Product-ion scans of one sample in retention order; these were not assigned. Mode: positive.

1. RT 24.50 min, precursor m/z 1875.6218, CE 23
1215.4569:100 784.9445:99 604.0343:75 588.4848:80 552.3643:77 544.1722:74 493.7888:70 315.8103:72 281.7063:81 245.9043:72 198.0650:80

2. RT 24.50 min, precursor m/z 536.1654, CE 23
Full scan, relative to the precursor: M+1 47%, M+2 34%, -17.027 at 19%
524.7493:24 503.1099:38 416.8278:25 415.0368:65 385.3852:25 299.0614:100 281.0523:35 113.9714:23 61.0748:25

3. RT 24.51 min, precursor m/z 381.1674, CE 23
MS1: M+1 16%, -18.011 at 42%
381.1673:100 271.1683:7 103.9904:7 89.9346:8

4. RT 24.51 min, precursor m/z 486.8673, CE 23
375.1106:91 258.7014:83 205.8693:100 111.2818:99 106.2747:91 104.4759:78 103.6132:77 65.8075:82

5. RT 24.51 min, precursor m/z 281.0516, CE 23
281.0507:100 218.8861:39 75.0031:38 65.9873:40

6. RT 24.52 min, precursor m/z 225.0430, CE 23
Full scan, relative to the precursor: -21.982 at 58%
225.0430:100 156.0614:38 149.0543:37 88.0752:40 69.9664:47

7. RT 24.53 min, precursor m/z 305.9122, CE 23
289.3461:98 212.1757:100 80.9810:92 77.9552:83 67.9887:82 65.9398:93

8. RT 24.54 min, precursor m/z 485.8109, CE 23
437.6942:73 403.8992:92 228.9352:96 109.0942:79 106.0514:86 102.0417:100

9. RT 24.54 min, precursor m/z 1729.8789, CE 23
578.1928:68 523.2670:58 333.2129:64 284.5456:64 236.8138:59 202.0889:100

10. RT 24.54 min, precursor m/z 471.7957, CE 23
255.0754:76 217.9442:81 200.7645:90 179.0418:100 88.9780:89 58.0002:77

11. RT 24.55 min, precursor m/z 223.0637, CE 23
223.0638:100 133.8976:11 132.1201:11 130.1318:13 114.8566:11

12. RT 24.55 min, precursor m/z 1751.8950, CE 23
1438.9183:54 1111.0859:59 853.8163:47 784.9463:46 415.6206:54 404.2894:44 399.0158:47 219.5404:43 202.0888:100 185.5992:43 155.7973:46

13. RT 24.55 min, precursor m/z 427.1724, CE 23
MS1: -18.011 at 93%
427.1731:100 303.6744:18 274.2333:21 85.0128:20 56.0544:21

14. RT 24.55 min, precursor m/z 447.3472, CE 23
213.1400:91 154.5219:86 101.1447:100 75.6332:86 74.2211:94 71.3418:100 50.7687:87

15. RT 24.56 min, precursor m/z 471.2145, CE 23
471.2143:100 426.9227:26 386.7198:25 381.2533:23 260.8009:25 164.9509:23 110.1416:24 104.0059:22 89.0947:23

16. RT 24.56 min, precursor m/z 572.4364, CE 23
430.1038:87 307.9574:81 274.9229:84 144.8582:84 132.0704:100 99.9541:83

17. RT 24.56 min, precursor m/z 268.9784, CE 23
261.2097:100 205.7624:88

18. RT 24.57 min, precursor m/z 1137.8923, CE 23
912.8004:64 701.2915:75 654.3947:61 202.0657:100 194.8373:67 149.9377:58

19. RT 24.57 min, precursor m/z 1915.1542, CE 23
1084.1903:100 488.4953:78 422.3293:89 387.0759:84 183.5724:98

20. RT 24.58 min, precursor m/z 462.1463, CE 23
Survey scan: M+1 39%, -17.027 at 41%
242.4370:79 219.7816:71 166.1191:67 150.6819:74 136.6644:84 113.4488:81 100.5777:100 86.5535:80 61.1353:76

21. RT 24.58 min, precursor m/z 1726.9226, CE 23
1155.6583:100 1112.0433:81 333.7467:70 288.2947:69 232.5214:74 220.0206:77 219.0860:79

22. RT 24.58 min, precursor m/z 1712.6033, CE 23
1416.8297:95 1237.2753:88 1069.7067:100 715.2962:80 366.5631:78 262.5323:89

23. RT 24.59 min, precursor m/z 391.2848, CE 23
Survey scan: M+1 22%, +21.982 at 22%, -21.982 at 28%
245.7285:88 241.2471:81 157.1316:91 146.8708:100 125.8771:85 110.8473:97 109.9711:91

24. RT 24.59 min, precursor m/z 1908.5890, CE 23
839.7286:95 729.8924:77 720.5005:100 555.5134:84 179.6497:79 176.4389:98

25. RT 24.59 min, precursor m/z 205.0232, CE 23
205.0232:100 111.0477:10 93.0860:12 88.9782:21 65.9807:12

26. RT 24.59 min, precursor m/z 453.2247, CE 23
453.2251:100 445.1494:48 359.7513:49 92.9495:41

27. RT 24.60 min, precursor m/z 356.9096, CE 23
290.1432:78 287.0075:100 226.2284:71 145.8672:78 81.0081:80 50.9574:87

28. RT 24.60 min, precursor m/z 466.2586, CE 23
410.6900:90 237.2511:92 209.9509:96 188.8817:90 75.9471:87 67.0780:100

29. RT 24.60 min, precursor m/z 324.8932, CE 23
191.0746:77 111.0403:90 99.0044:74 86.9637:76 55.9464:100

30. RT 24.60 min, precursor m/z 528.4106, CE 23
455.2221:100 178.4701:77 177.5688:90 161.9290:78 138.7538:82 129.4401:75 91.0307:99 79.2920:81 76.6351:71 68.3332:84

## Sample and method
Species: Homo sapiens
Instrument: Thermo Orbitrap Exploris 240
Preparation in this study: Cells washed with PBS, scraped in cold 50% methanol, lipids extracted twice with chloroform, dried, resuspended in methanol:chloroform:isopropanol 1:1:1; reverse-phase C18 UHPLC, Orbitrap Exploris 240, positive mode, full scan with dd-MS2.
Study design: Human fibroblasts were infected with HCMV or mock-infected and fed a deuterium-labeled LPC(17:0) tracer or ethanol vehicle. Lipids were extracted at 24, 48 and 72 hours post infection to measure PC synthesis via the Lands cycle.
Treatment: HCMV infection (TB40/E-GFP)
Time: 72 hours post infection
Material: cultured fibroblast cells
Strain: HFF-hTERT fibroblasts
Project: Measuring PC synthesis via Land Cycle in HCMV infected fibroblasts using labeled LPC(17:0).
